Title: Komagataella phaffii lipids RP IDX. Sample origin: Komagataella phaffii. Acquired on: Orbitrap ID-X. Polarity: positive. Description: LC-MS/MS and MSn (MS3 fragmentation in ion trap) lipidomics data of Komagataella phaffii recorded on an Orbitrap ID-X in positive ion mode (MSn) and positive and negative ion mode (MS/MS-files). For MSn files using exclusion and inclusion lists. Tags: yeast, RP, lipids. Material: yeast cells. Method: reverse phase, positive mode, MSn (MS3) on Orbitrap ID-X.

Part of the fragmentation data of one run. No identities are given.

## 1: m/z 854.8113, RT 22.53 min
| m/z | rel. int. |
|---|---|
| 304.7490 | 11 |
| 446.9600 | 38 |
| 566.8640 | 12 |
| 580.6470 | 16 |
| 582.7031 | 60 |
| 595.8330 | 12 |
| 650.8160 | 61 |
| 684.1230 | 12 |
| 702.7890 | 26 |
| 718.8011 | 100 |
| 719.9280 | 14 |
| 771.1870 | 18 |
| 786.6830 | 85 |
| 787.0220 | 13 |
| 808.7320 | 36 |
| 831.2430 | 12 |
| 831.8390 | 22 |
| 832.1980 | 16 |

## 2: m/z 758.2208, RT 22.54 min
| m/z | rel. int. |
|---|---|
| 249.0051 | 7 |
| 264.9761 | 6 |
| 267.1030 | 5 |
| 281.0230 | 100 |
| 298.9710 | 13 |
| 324.8730 | 4 |
| 341.0150 | 30 |
| 355.0760 | 14 |
| 415.1360 | 23 |
| 429.1121 | 52 |
| 503.0140 | 69 |
| 503.4821 | 5 |
| 689.9020 | 6 |
| 690.6720 | 6 |
| 712.8250 | 6 |
| 748.7340 | 4 |

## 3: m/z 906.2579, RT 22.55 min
| m/z | rel. int. |
|---|---|
| 281.0731 | 24 |
| 324.8720 | 10 |
| 341.0461 | 52 |
| 354.9880 | 61 |
| 362.9510 | 6 |
| 429.0870 | 100 |
| 430.1600 | 10 |
| 503.1141 | 9 |
| 566.8250 | 11 |
| 634.6890 | 18 |
| 702.7540 | 15 |
| 748.7180 | 6 |
| 770.8670 | 16 |
| 773.4930 | 8 |
| 838.7590 | 18 |
| 859.8870 | 8 |
| 860.8170 | 11 |
| 882.5400 | 7 |

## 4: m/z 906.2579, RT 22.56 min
| m/z | rel. int. |
|---|---|
| 239.0956 | 56 |
| 244.8957 | 24 |
| 299.0613 | 67 |
| 339.3182 | 25 |
| 355.0694 | 100 |
| 359.0282 | 64 |
| 429.0879 | 57 |
| 605.6641 | 32 |
| 666.4575 | 29 |

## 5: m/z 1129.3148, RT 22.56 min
| m/z | rel. int. |
|---|---|
| 324.9440 | 12 |
| 355.0781 | 75 |
| 356.1470 | 24 |
| 357.0390 | 26 |
| 429.0510 | 39 |
| 429.7851 | 17 |
| 430.1140 | 39 |
| 430.9170 | 16 |
| 503.7821 | 19 |
| 926.5450 | 13 |
| 967.2530 | 13 |
| 993.9820 | 37 |
| 1061.8361 | 17 |
| 1084.6970 | 100 |
| 1093.6730 | 18 |
| 1106.9331 | 31 |
| 1108.0171 | 20 |
| 1113.2831 | 24 |

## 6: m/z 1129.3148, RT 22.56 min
| m/z | rel. int. |
|---|---|
| 145.0434 | 39 |
| 179.8027 | 49 |
| 195.9459 | 44 |
| 239.0945 | 94 |
| 261.8956 | 46 |
| 299.0605 | 100 |
| 300.0610 | 50 |
| 355.0684 | 73 |
| 364.2379 | 50 |
| 454.2890 | 54 |
| 555.9821 | 54 |
| 682.9992 | 64 |
| 811.1131 | 60 |

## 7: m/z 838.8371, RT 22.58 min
| m/z | rel. int. |
|---|---|
| 355.8981 | 8 |
| 362.8501 | 9 |
| 430.9200 | 51 |
| 431.2950 | 4 |
| 498.8340 | 22 |
| 566.8560 | 56 |
| 634.9700 | 48 |
| 702.8220 | 100 |
| 703.5341 | 9 |
| 732.5000 | 7 |
| 762.5601 | 5 |
| 770.0150 | 8 |
| 770.8080 | 59 |
| 782.3370 | 10 |
| 792.5811 | 16 |
| 792.8830 | 5 |
| 815.9241 | 8 |
| 821.0770 | 9 |

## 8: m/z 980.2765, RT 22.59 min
| m/z | rel. int. |
|---|---|
| 281.0170 | 73 |
| 325.0471 | 22 |
| 327.1120 | 12 |
| 340.9661 | 64 |
| 355.0301 | 45 |
| 414.9680 | 8 |
| 429.0941 | 100 |
| 503.1310 | 38 |
| 708.8490 | 9 |
| 776.9451 | 21 |
| 844.6490 | 25 |
| 904.7550 | 10 |
| 912.7280 | 10 |
| 934.0430 | 8 |
| 934.7530 | 43 |
| 957.2520 | 17 |
| 957.6790 | 19 |
| 963.6090 | 16 |

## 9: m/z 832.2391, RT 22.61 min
| m/z | rel. int. |
|---|---|
| 266.9431 | 15 |
| 280.9970 | 21 |
| 340.9010 | 11 |
| 355.0591 | 100 |
| 415.0301 | 8 |
| 503.2250 | 15 |
| 764.6810 | 6 |
| 785.8390 | 6 |
| 786.8080 | 5 |
| 815.4051 | 10 |

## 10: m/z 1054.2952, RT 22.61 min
| m/z | rel. int. |
|---|---|
| 340.9690 | 28 |
| 342.0280 | 17 |
| 355.0780 | 100 |
| 356.0130 | 40 |
| 356.7280 | 16 |
| 429.9850 | 17 |
| 504.0000 | 15 |
| 715.7950 | 14 |
| 783.5201 | 17 |
| 850.9700 | 19 |
| 918.7670 | 24 |
| 919.5650 | 14 |
| 953.1360 | 17 |
| 1000.5421 | 22 |
| 1008.3840 | 24 |
| 1009.4940 | 15 |
| 1032.0890 | 27 |
| 1038.5791 | 16 |

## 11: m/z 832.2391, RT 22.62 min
| m/z | rel. int. |
|---|---|
| 95.0897 | 12 |
| 103.9977 | 17 |
| 110.8473 | 16 |
| 117.0129 | 17 |
| 151.0292 | 22 |
| 156.1635 | 21 |
| 157.9365 | 19 |
| 239.0945 | 35 |
| 285.0083 | 34 |
| 293.7284 | 33 |
| 299.0608 | 80 |
| 339.9713 | 27 |
| 355.0694 | 100 |
| 363.2021 | 28 |
| 423.9489 | 23 |
| 762.1511 | 31 |

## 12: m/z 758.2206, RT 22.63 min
| m/z | rel. int. |
|---|---|
| 220.9711 | 5 |
| 249.0190 | 12 |
| 264.8910 | 10 |
| 281.1260 | 100 |
| 325.1391 | 7 |
| 340.9970 | 18 |
| 355.0370 | 21 |
| 415.0940 | 15 |
| 429.1540 | 51 |
| 503.1451 | 66 |
| 503.9430 | 5 |
| 689.8791 | 6 |
| 690.8640 | 4 |
| 711.6990 | 5 |
| 712.7290 | 5 |
| 746.7280 | 6 |

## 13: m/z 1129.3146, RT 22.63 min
| m/z | rel. int. |
|---|---|
| 324.9650 | 32 |
| 341.0000 | 87 |
| 354.9920 | 77 |
| 357.1851 | 39 |
| 369.0721 | 34 |
| 429.0940 | 59 |
| 430.0491 | 39 |
| 431.0391 | 71 |
| 986.0150 | 44 |
| 993.8121 | 55 |
| 1015.4970 | 25 |
| 1029.3330 | 21 |
| 1039.1830 | 25 |
| 1040.5800 | 36 |
| 1062.7590 | 22 |
| 1084.5691 | 69 |
| 1098.6040 | 21 |
| 1107.1600 | 100 |

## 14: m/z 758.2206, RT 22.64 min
| m/z | rel. int. |
|---|---|
| 167.0547 | 17 |
| 178.9758 | 12 |
| 180.2017 | 12 |
| 239.0949 | 23 |
| 271.7049 | 14 |
| 274.0000 | 16 |
| 281.0504 | 24 |
| 299.0613 | 100 |
| 321.8058 | 15 |
| 355.0688 | 20 |
| 359.0276 | 65 |
| 398.3086 | 15 |
| 415.0369 | 30 |
| 424.8173 | 13 |
| 429.0880 | 39 |
| 485.8168 | 14 |
| 557.5864 | 18 |

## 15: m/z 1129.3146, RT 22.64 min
| m/z | rel. int. |
|---|---|
| 127.8934 | 24 |
| 132.0524 | 23 |
| 147.9243 | 26 |
| 149.0444 | 29 |
| 168.0179 | 29 |
| 226.7423 | 39 |
| 239.0946 | 42 |
| 255.8457 | 34 |
| 303.0696 | 35 |
| 320.0489 | 42 |
| 321.7567 | 38 |
| 355.0696 | 100 |
| 356.7145 | 38 |
| 359.0268 | 55 |
| 697.7601 | 43 |
| 872.4036 | 39 |
| 935.4871 | 39 |

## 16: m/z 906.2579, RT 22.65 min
| m/z | rel. int. |
|---|---|
| 267.0740 | 8 |
| 325.0200 | 12 |
| 341.0660 | 50 |
| 355.0330 | 37 |
| 415.0610 | 6 |
| 429.0811 | 100 |
| 430.8930 | 6 |
| 634.0551 | 8 |
| 634.8610 | 13 |
| 646.7910 | 4 |
| 702.7631 | 7 |
| 770.8591 | 11 |
| 771.2440 | 4 |
| 837.7111 | 11 |
| 860.6121 | 4 |
| 871.8171 | 6 |
| 882.7560 | 6 |
| 883.6741 | 8 |

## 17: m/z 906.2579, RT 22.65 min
| m/z | rel. int. |
|---|---|
| 93.8803 | 21 |
| 95.9447 | 19 |
| 107.0391 | 24 |
| 125.9433 | 32 |
| 130.0112 | 24 |
| 153.9992 | 28 |
| 155.9892 | 30 |
| 158.7977 | 28 |
| 239.0947 | 41 |
| 272.8380 | 36 |
| 274.7851 | 30 |
| 299.0612 | 64 |
| 355.0697 | 82 |
| 359.0286 | 100 |
| 418.9874 | 35 |
| 429.0883 | 79 |
| 770.4471 | 39 |

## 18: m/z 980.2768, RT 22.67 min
| m/z | rel. int. |
|---|---|
| 280.9390 | 27 |
| 324.9340 | 16 |
| 326.9810 | 15 |
| 340.9320 | 49 |
| 355.1020 | 53 |
| 415.0381 | 11 |
| 429.0820 | 100 |
| 502.7231 | 14 |
| 503.1281 | 68 |
| 844.6390 | 11 |
| 845.1951 | 12 |
| 911.7170 | 21 |
| 912.6030 | 14 |
| 933.9370 | 11 |
| 934.6300 | 25 |
| 935.0781 | 12 |
| 957.3310 | 14 |
| 960.2690 | 18 |

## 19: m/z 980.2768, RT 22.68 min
| m/z | rel. int. |
|---|---|
| 102.8776 | 16 |
| 102.9832 | 17 |
| 104.9092 | 18 |
| 113.9331 | 18 |
| 114.9335 | 18 |
| 114.9458 | 18 |
| 166.2097 | 29 |
| 176.1689 | 28 |
| 239.0948 | 49 |
| 299.0617 | 100 |
| 315.1571 | 28 |
| 355.0694 | 68 |
| 359.0286 | 56 |
| 384.2706 | 28 |
| 429.0901 | 36 |
| 968.1774 | 31 |

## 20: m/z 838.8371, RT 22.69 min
| m/z | rel. int. |
|---|---|
| 430.8200 | 35 |
| 438.9021 | 10 |
| 498.7401 | 14 |
| 566.5551 | 14 |
| 566.9681 | 69 |
| 634.8550 | 69 |
| 702.8570 | 100 |
| 703.8621 | 11 |
| 759.3470 | 16 |
| 770.7441 | 54 |
| 781.7190 | 11 |
| 782.1470 | 12 |
| 792.6150 | 30 |
| 793.0391 | 17 |
| 794.1531 | 9 |
| 815.5000 | 10 |
| 816.2350 | 10 |
| 829.8490 | 12 |

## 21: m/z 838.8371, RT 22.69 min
| m/z | rel. int. |
|---|---|
| 199.0754 | 48 |
| 214.8042 | 57 |
| 226.9518 | 100 |
| 253.8923 | 47 |
| 501.9272 | 69 |
| 543.8275 | 58 |
| 606.3352 | 62 |

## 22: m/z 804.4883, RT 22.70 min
| m/z | rel. int. |
|---|---|
| 353.3490 | 7 |
| 373.1030 | 6 |
| 416.0070 | 8 |
| 474.9231 | 11 |
| 600.8460 | 12 |
| 621.3360 | 8 |
| 637.3860 | 7 |
| 668.8680 | 35 |
| 683.4420 | 16 |
| 712.5540 | 9 |
| 717.3260 | 6 |
| 734.1980 | 7 |
| 736.4670 | 16 |
| 736.9090 | 17 |
| 741.1780 | 7 |
| 758.7950 | 32 |
| 781.3990 | 26 |
| 787.4890 | 100 |

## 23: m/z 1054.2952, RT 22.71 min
| m/z | rel. int. |
|---|---|
| 325.0001 | 13 |
| 341.0070 | 32 |
| 355.1130 | 100 |
| 415.0650 | 27 |
| 429.0921 | 61 |
| 503.1390 | 54 |
| 850.7160 | 16 |
| 919.1960 | 15 |
| 985.5511 | 13 |
| 1006.9990 | 15 |
| 1007.6680 | 12 |
| 1008.0310 | 36 |
| 1008.5480 | 19 |
| 1008.9470 | 36 |
| 1017.2131 | 12 |
| 1023.2200 | 13 |
| 1025.5500 | 13 |
| 1031.2070 | 44 |

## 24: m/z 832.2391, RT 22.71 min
| m/z | rel. int. |
|---|---|
| 248.8941 | 5 |
| 251.1510 | 5 |
| 266.8970 | 33 |
| 281.0920 | 19 |
| 285.0311 | 6 |
| 341.0220 | 5 |
| 355.0551 | 100 |
| 355.7860 | 5 |
| 414.9020 | 12 |
| 428.9771 | 13 |
| 503.0020 | 10 |
| 764.7240 | 6 |
| 781.7450 | 5 |
| 785.5890 | 6 |
| 787.7181 | 5 |
| 801.1250 | 5 |
| 819.7490 | 4 |

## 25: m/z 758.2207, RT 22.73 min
| m/z | rel. int. |
|---|---|
| 248.9030 | 13 |
| 265.0580 | 18 |
| 266.8481 | 10 |
| 281.0350 | 98 |
| 299.1400 | 10 |
| 325.0630 | 10 |
| 326.9800 | 7 |
| 340.9761 | 24 |
| 355.2190 | 8 |
| 414.9430 | 8 |
| 415.2630 | 11 |
| 429.0901 | 57 |
| 503.1460 | 100 |
| 621.7891 | 5 |
| 690.0601 | 10 |
| 690.8960 | 7 |
| 711.9140 | 11 |
| 712.5720 | 10 |

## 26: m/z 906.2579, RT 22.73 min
| m/z | rel. int. |
|---|---|
| 298.9310 | 11 |
| 324.9570 | 19 |
| 340.9920 | 79 |
| 342.0570 | 52 |
| 354.8840 | 27 |
| 355.2330 | 13 |
| 356.0330 | 45 |
| 429.1400 | 100 |
| 430.1890 | 75 |
| 430.8241 | 12 |
| 634.9130 | 12 |
| 702.7640 | 26 |
| 770.8450 | 51 |
| 771.9470 | 16 |
| 838.8330 | 11 |
| 840.1810 | 14 |
| 860.9641 | 14 |
| 861.4241 | 27 |

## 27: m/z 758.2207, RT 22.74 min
| m/z | rel. int. |
|---|---|
| 166.8132 | 10 |
| 231.8910 | 13 |
| 239.0950 | 19 |
| 265.8113 | 12 |
| 299.0614 | 100 |
| 339.0711 | 13 |
| 359.0287 | 47 |
| 383.4034 | 15 |
| 413.9164 | 15 |
| 415.0373 | 28 |
| 472.4181 | 12 |
| 499.5993 | 20 |
| 503.1086 | 14 |
| 653.2919 | 13 |

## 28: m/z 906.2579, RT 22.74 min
| m/z | rel. int. |
|---|---|
| 110.8998 | 20 |
| 236.1012 | 30 |
| 239.0953 | 36 |
| 355.0705 | 100 |
| 359.0285 | 50 |
| 508.7334 | 38 |
| 655.3329 | 34 |
| 762.0346 | 36 |

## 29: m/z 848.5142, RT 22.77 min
| m/z | rel. int. |
|---|---|
| 353.2530 | 22 |
| 370.9311 | 15 |
| 373.2010 | 17 |
| 441.3250 | 17 |
| 508.6590 | 11 |
| 644.9401 | 38 |
| 712.8070 | 26 |
| 727.5250 | 17 |
| 746.3621 | 17 |
| 755.8600 | 12 |
| 762.9340 | 17 |
| 780.5051 | 38 |
| 787.7970 | 14 |
| 802.4611 | 46 |
| 802.7920 | 44 |
| 813.3990 | 28 |
| 825.1141 | 34 |
| 831.5261 | 100 |

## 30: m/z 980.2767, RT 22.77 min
| m/z | rel. int. |
|---|---|
| 280.9850 | 37 |
| 282.0520 | 24 |
| 325.9970 | 21 |
| 340.9431 | 100 |
| 341.8741 | 47 |
| 355.1330 | 40 |
| 356.2200 | 29 |
| 429.0970 | 57 |
| 430.1480 | 87 |
| 503.1360 | 97 |
| 708.8190 | 21 |
| 776.8541 | 22 |
| 912.7651 | 20 |
| 934.5521 | 61 |
| 935.6450 | 82 |
| 957.9390 | 30 |
| 958.8110 | 31 |
| 959.7501 | 27 |

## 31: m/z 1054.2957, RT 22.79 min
| m/z | rel. int. |
|---|---|
| 326.7540 | 19 |
| 340.9631 | 34 |
| 355.0601 | 100 |
| 356.0010 | 32 |
| 356.3290 | 36 |
| 429.1851 | 27 |
| 430.1980 | 25 |
| 503.1221 | 37 |
| 504.3050 | 16 |
| 783.6440 | 18 |
| 817.1960 | 15 |
| 845.3600 | 20 |
| 851.7690 | 20 |
| 986.9000 | 17 |
| 987.3270 | 17 |
| 1009.6730 | 47 |
| 1019.7660 | 15 |
| 1032.2050 | 29 |

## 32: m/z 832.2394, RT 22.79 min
| m/z | rel. int. |
|---|---|
| 266.9491 | 9 |
| 281.0690 | 33 |
| 326.9420 | 9 |
| 341.0240 | 16 |
| 355.0850 | 100 |
| 429.1241 | 8 |
| 503.1050 | 20 |
| 560.9531 | 7 |
| 577.1810 | 9 |
| 763.8190 | 7 |
| 786.8441 | 6 |
| 815.6860 | 8 |

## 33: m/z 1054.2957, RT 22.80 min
| m/z | rel. int. |
|---|---|
| 110.8716 | 29 |
| 113.9678 | 26 |
| 118.0035 | 33 |
| 183.7907 | 37 |
| 205.8858 | 41 |
| 221.0845 | 47 |
| 239.0951 | 100 |
| 299.0619 | 80 |
| 311.1381 | 44 |
| 355.0700 | 100 |
| 355.9098 | 48 |
| 359.0271 | 59 |

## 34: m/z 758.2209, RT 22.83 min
| m/z | rel. int. |
|---|---|
| 249.0231 | 6 |
| 265.0390 | 9 |
| 267.0030 | 7 |
| 281.0310 | 100 |
| 299.1360 | 5 |
| 324.9030 | 9 |
| 326.9921 | 5 |
| 341.0350 | 32 |
| 355.1530 | 14 |
| 415.0681 | 14 |
| 429.0721 | 48 |
| 496.7730 | 5 |
| 503.1640 | 66 |
| 621.6951 | 5 |
| 689.7141 | 6 |
| 711.8570 | 5 |
| 712.6880 | 6 |

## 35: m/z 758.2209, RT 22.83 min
| m/z | rel. int. |
|---|---|
| 91.9883 | 8 |
| 142.9603 | 13 |
| 168.7940 | 16 |
| 177.9646 | 13 |
| 194.1713 | 16 |
| 239.0946 | 19 |
| 254.1887 | 14 |
| 273.8650 | 19 |
| 299.0619 | 100 |
| 305.6875 | 17 |
| 342.8627 | 16 |
| 355.0695 | 29 |
| 359.0283 | 40 |
| 415.0353 | 27 |
| 450.3676 | 15 |
| 686.2526 | 19 |
| 716.8543 | 16 |

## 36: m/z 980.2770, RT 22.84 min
| m/z | rel. int. |
|---|---|
| 281.1060 | 34 |
| 295.2140 | 9 |
| 325.0760 | 28 |
| 326.9331 | 19 |
| 340.9990 | 48 |
| 354.7070 | 21 |
| 355.0940 | 31 |
| 414.9590 | 13 |
| 429.0821 | 100 |
| 429.8420 | 11 |
| 503.0150 | 31 |
| 844.5590 | 11 |
| 844.9750 | 27 |
| 888.0780 | 13 |
| 912.9150 | 10 |
| 934.8210 | 29 |
| 957.6951 | 15 |
| 963.2900 | 10 |

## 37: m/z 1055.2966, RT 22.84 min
| m/z | rel. int. |
|---|---|
| 341.0060 | 33 |
| 356.0770 | 33 |
| 357.1020 | 21 |
| 416.1461 | 25 |
| 429.2570 | 30 |
| 430.0520 | 20 |
| 431.0400 | 38 |
| 534.9191 | 31 |
| 669.5760 | 26 |
| 920.2460 | 27 |
| 920.7791 | 34 |
| 965.8801 | 22 |
| 1009.8090 | 21 |
| 1010.6220 | 100 |
| 1028.7200 | 42 |
| 1033.0970 | 60 |
| 1034.0690 | 28 |
| 1039.1670 | 21 |

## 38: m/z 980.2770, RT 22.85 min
| m/z | rel. int. |
|---|---|
| 99.9067 | 11 |
| 112.9003 | 14 |
| 144.0880 | 18 |
| 149.0851 | 18 |
| 153.1186 | 20 |
| 239.0950 | 44 |
| 299.0619 | 100 |
| 355.0699 | 51 |
| 359.0287 | 71 |
| 381.3311 | 21 |
| 878.8965 | 26 |
| 880.5087 | 29 |

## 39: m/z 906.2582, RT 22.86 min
| m/z | rel. int. |
|---|---|
| 266.9101 | 6 |
| 324.9691 | 17 |
| 341.0900 | 43 |
| 354.9810 | 33 |
| 412.0410 | 5 |
| 429.0510 | 100 |
| 429.9090 | 7 |
| 430.3120 | 4 |
| 566.8250 | 8 |
| 635.0500 | 9 |
| 702.7810 | 11 |
| 720.7610 | 4 |
| 770.7180 | 4 |
| 838.9090 | 9 |
| 860.3920 | 6 |
| 860.7020 | 9 |
| 883.2230 | 7 |

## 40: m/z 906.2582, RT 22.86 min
| m/z | rel. int. |
|---|---|
| 109.0415 | 17 |
| 239.0959 | 27 |
| 280.8661 | 26 |
| 355.0700 | 100 |
| 359.0289 | 65 |
| 374.1045 | 27 |
| 380.7358 | 29 |
| 417.7400 | 28 |
| 429.0882 | 50 |
| 459.4842 | 28 |
| 500.7115 | 29 |
| 513.1923 | 35 |

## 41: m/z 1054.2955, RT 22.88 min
| m/z | rel. int. |
|---|---|
| 326.8210 | 10 |
| 340.7870 | 9 |
| 341.1120 | 15 |
| 355.0610 | 100 |
| 414.9730 | 9 |
| 429.0650 | 76 |
| 503.2270 | 45 |
| 714.5660 | 9 |
| 849.7060 | 8 |
| 868.5130 | 9 |
| 917.6680 | 17 |
| 963.0650 | 10 |
| 986.7740 | 9 |
| 1007.4681 | 14 |
| 1008.3500 | 12 |
| 1008.7240 | 20 |
| 1032.0520 | 8 |
| 1036.5540 | 16 |

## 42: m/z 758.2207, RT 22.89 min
| m/z | rel. int. |
|---|---|
| 248.9120 | 15 |
| 265.0410 | 9 |
| 267.0840 | 5 |
| 281.1080 | 100 |
| 298.9931 | 8 |
| 324.9080 | 9 |
| 340.9770 | 38 |
| 354.9871 | 16 |
| 415.1140 | 21 |
| 429.1220 | 43 |
| 502.4290 | 5 |
| 503.0301 | 59 |
| 503.5470 | 5 |
| 689.7411 | 12 |
| 712.4500 | 10 |

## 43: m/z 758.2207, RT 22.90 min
| m/z | rel. int. |
|---|---|
| 106.9586 | 13 |
| 114.1035 | 15 |
| 122.9617 | 19 |
| 172.8843 | 18 |
| 187.8081 | 21 |
| 191.1918 | 21 |
| 216.8643 | 22 |
| 239.0944 | 43 |
| 247.1156 | 22 |
| 281.0505 | 31 |
| 299.0613 | 100 |
| 355.0694 | 53 |
| 359.0274 | 61 |
| 411.4617 | 20 |
| 415.0356 | 74 |
| 429.0872 | 31 |
| 527.2822 | 22 |
| 605.7476 | 26 |

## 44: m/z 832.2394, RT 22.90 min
| m/z | rel. int. |
|---|---|
| 250.9740 | 4 |
| 267.0950 | 32 |
| 268.9450 | 7 |
| 281.0870 | 26 |
| 341.0400 | 21 |
| 355.0450 | 100 |
| 415.0321 | 11 |
| 428.9550 | 12 |
| 503.0360 | 9 |
| 628.7260 | 5 |
| 696.8381 | 6 |
| 763.9170 | 5 |
| 764.7191 | 10 |
| 785.8810 | 10 |
| 786.7990 | 7 |
| 808.8101 | 7 |
| 815.3820 | 12 |

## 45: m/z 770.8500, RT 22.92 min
| m/z | rel. int. |
|---|---|
| 383.2350 | 10 |
| 430.8900 | 59 |
| 438.5101 | 8 |
| 439.1070 | 9 |
| 498.8530 | 67 |
| 566.8741 | 56 |
| 595.5760 | 8 |
| 634.9490 | 100 |
| 650.7370 | 7 |
| 687.9920 | 8 |
| 701.3750 | 8 |
| 702.8390 | 92 |
| 709.7050 | 14 |
| 724.7751 | 43 |
| 725.5880 | 20 |
| 731.9780 | 9 |
| 747.7080 | 7 |
| 762.5370 | 14 |

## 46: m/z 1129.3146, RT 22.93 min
| m/z | rel. int. |
|---|---|
| 340.8771 | 48 |
| 354.9341 | 29 |
| 355.9270 | 44 |
| 428.9690 | 34 |
| 431.1521 | 62 |
| 505.1831 | 31 |
| 850.5890 | 31 |
| 957.5960 | 34 |
| 993.5330 | 33 |
| 1061.3820 | 100 |
| 1062.7910 | 37 |
| 1069.9840 | 65 |
| 1073.1080 | 41 |
| 1073.6760 | 39 |
| 1085.0171 | 42 |
| 1106.8151 | 55 |
| 1107.1490 | 38 |
| 1113.6520 | 70 |

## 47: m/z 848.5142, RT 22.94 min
| m/z | rel. int. |
|---|---|
| 313.1741 | 8 |
| 341.0980 | 7 |
| 348.9680 | 8 |
| 354.9740 | 8 |
| 373.1470 | 10 |
| 644.9940 | 14 |
| 712.8271 | 10 |
| 727.4391 | 34 |
| 756.6821 | 13 |
| 779.5470 | 7 |
| 780.7200 | 22 |
| 787.3201 | 11 |
| 802.6410 | 47 |
| 820.2110 | 9 |
| 825.2350 | 26 |
| 825.7411 | 25 |
| 830.8520 | 12 |
| 831.5380 | 100 |

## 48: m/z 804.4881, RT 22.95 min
| m/z | rel. int. |
|---|---|
| 259.7601 | 8 |
| 261.2650 | 10 |
| 315.0970 | 12 |
| 600.6660 | 14 |
| 667.9150 | 9 |
| 668.6411 | 32 |
| 683.2070 | 8 |
| 718.8210 | 7 |
| 736.7460 | 51 |
| 737.1700 | 9 |
| 743.9950 | 13 |
| 745.6410 | 9 |
| 757.6460 | 9 |
| 758.7580 | 28 |
| 785.8270 | 8 |
| 786.3771 | 15 |
| 787.2430 | 15 |
| 787.6251 | 100 |

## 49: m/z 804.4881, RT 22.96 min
| m/z | rel. int. |
|---|---|
| 87.0742 | 15 |
| 108.9639 | 20 |
| 113.0251 | 22 |
| 128.0871 | 20 |
| 141.8617 | 22 |
| 147.0970 | 28 |
| 147.1034 | 46 |
| 147.1102 | 100 |
| 147.1166 | 39 |
| 169.0672 | 24 |
| 169.9274 | 28 |
| 214.2515 | 26 |
| 428.6516 | 31 |
| 432.4723 | 33 |
| 643.7772 | 30 |

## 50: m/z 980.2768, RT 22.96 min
| m/z | rel. int. |
|---|---|
| 280.8891 | 53 |
| 325.1150 | 35 |
| 340.9951 | 100 |
| 354.9530 | 44 |
| 355.3140 | 15 |
| 415.0590 | 25 |
| 429.0470 | 92 |
| 503.0651 | 83 |
| 866.8231 | 14 |
| 910.9960 | 20 |
| 912.6690 | 22 |
| 919.7971 | 21 |
| 933.7941 | 49 |
| 934.6710 | 48 |
| 957.1730 | 18 |
| 957.5890 | 27 |
| 962.4380 | 19 |
| 963.7370 | 21 |

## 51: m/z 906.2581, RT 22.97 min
| m/z | rel. int. |
|---|---|
| 280.9781 | 11 |
| 324.9340 | 13 |
| 341.0650 | 42 |
| 355.0090 | 46 |
| 415.1031 | 4 |
| 429.0780 | 100 |
| 429.5100 | 4 |
| 488.8900 | 4 |
| 566.8750 | 4 |
| 634.9131 | 6 |
| 702.9490 | 4 |
| 770.7980 | 10 |
| 819.6240 | 7 |
| 838.5850 | 4 |
| 860.6011 | 9 |
| 882.5870 | 5 |
| 882.9410 | 6 |
| 883.3890 | 10 |

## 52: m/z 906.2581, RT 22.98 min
| m/z | rel. int. |
|---|---|
| 108.0406 | 21 |
| 141.8553 | 22 |
| 163.1715 | 27 |
| 206.8697 | 25 |
| 214.1785 | 31 |
| 225.0426 | 36 |
| 239.0948 | 55 |
| 299.0617 | 59 |
| 355.0700 | 100 |
| 359.0287 | 76 |
| 421.6724 | 30 |
| 429.0882 | 85 |
| 461.2490 | 29 |
| 696.3596 | 32 |

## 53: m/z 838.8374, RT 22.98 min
| m/z | rel. int. |
|---|---|
| 362.8720 | 8 |
| 430.9471 | 26 |
| 498.7570 | 15 |
| 566.8251 | 31 |
| 567.3960 | 6 |
| 632.6080 | 5 |
| 634.8570 | 45 |
| 702.7971 | 100 |
| 703.2500 | 8 |
| 734.8231 | 6 |
| 753.4960 | 12 |
| 770.7440 | 46 |
| 786.1100 | 11 |
| 792.5190 | 19 |
| 793.0940 | 12 |
| 815.4420 | 25 |
| 816.0560 | 6 |
| 820.7061 | 9 |

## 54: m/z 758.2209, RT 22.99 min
| m/z | rel. int. |
|---|---|
| 221.0081 | 4 |
| 248.9671 | 7 |
| 281.0280 | 100 |
| 298.8061 | 6 |
| 325.1550 | 5 |
| 340.8570 | 13 |
| 341.2190 | 14 |
| 355.0300 | 20 |
| 414.9390 | 11 |
| 429.1541 | 65 |
| 503.0570 | 62 |
| 689.7330 | 4 |
| 712.7280 | 13 |

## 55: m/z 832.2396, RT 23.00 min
| m/z | rel. int. |
|---|---|
| 251.0300 | 5 |
| 267.0190 | 22 |
| 281.0930 | 28 |
| 326.9641 | 5 |
| 340.9440 | 9 |
| 355.0960 | 100 |
| 355.6631 | 6 |
| 397.2780 | 5 |
| 424.9001 | 7 |
| 428.9210 | 10 |
| 503.0320 | 10 |
| 503.4410 | 5 |
| 763.7910 | 7 |
| 765.5511 | 5 |
| 785.6400 | 7 |
| 786.7170 | 17 |
| 787.4930 | 5 |
| 815.2960 | 10 |

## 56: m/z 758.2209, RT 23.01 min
| m/z | rel. int. |
|---|---|
| 99.9722 | 10 |
| 120.9034 | 10 |
| 167.0552 | 19 |
| 190.9063 | 14 |
| 193.9667 | 14 |
| 239.0942 | 26 |
| 246.1845 | 17 |
| 299.0615 | 100 |
| 312.3266 | 18 |
| 352.2669 | 14 |
| 355.0709 | 29 |
| 359.0280 | 49 |
| 415.0376 | 27 |
| 429.0882 | 22 |
| 580.1592 | 19 |
| 722.0533 | 19 |

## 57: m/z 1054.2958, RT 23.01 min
| m/z | rel. int. |
|---|---|
| 341.0780 | 22 |
| 355.1071 | 100 |
| 355.7151 | 18 |
| 356.0760 | 37 |
| 385.9660 | 16 |
| 414.9140 | 27 |
| 429.0910 | 68 |
| 430.1801 | 36 |
| 503.0540 | 25 |
| 504.0851 | 22 |
| 918.9081 | 24 |
| 978.6880 | 15 |
| 987.5220 | 22 |
| 1009.4061 | 17 |
| 1009.7590 | 56 |
| 1010.1900 | 19 |
| 1032.2520 | 29 |
| 1032.7430 | 34 |

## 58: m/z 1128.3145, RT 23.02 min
| m/z | rel. int. |
|---|---|
| 340.9141 | 75 |
| 354.8781 | 41 |
| 355.2830 | 32 |
| 356.3110 | 22 |
| 428.9840 | 92 |
| 429.3310 | 25 |
| 429.8850 | 79 |
| 857.3600 | 24 |
| 1027.0250 | 20 |
| 1060.0851 | 23 |
| 1082.5540 | 29 |
| 1083.5551 | 63 |
| 1096.7970 | 24 |
| 1099.1400 | 33 |
| 1106.1560 | 100 |
| 1106.6461 | 47 |
| 1107.1281 | 21 |
| 1107.9100 | 27 |

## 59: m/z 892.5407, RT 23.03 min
| m/z | rel. int. |
|---|---|
| 313.1940 | 11 |
| 341.0970 | 11 |
| 551.9360 | 15 |
| 604.9520 | 20 |
| 620.6890 | 14 |
| 621.5060 | 18 |
| 800.8890 | 19 |
| 813.2510 | 17 |
| 824.4760 | 17 |
| 832.7090 | 15 |
| 835.6510 | 33 |
| 846.3150 | 44 |
| 846.7150 | 61 |
| 847.1800 | 15 |
| 848.0830 | 16 |
| 869.2870 | 32 |
| 870.0110 | 15 |
| 875.6060 | 100 |
